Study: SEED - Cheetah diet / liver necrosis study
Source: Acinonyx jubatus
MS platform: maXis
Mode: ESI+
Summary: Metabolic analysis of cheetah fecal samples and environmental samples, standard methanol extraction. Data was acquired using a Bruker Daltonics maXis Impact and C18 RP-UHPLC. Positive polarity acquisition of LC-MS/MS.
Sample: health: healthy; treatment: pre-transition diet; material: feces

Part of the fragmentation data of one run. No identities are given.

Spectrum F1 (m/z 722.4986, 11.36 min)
216.927: 5
495.266: 13
551.329: 11
552.332: 4
607.388: 9
608.388: 5
685.434: 100
686.441: 24

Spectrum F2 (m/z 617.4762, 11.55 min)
331.954: 10
393.976: 7
455.985: 6
475.991: 6
477.993: 9
540.008: 29
558.026: 8
559.516: 100
560.521: 29
561.530: 8
615.587: 9

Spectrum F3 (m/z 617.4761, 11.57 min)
393.971: 8
415.974: 6
455.988: 10
475.988: 7
477.995: 10
540.005: 29
558.020: 13
559.518: 100
560.521: 38
561.530: 9
615.582: 16

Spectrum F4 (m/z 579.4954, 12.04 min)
80.950: 4
577.380: 7
579.499: 100

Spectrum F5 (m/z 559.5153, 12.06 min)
80.951: 6
82.945: 4
158.971: 5
184.887: 5
196.990: 4
226.952: 5
284.816: 4
321.081: 5
557.440: 5
559.515: 100
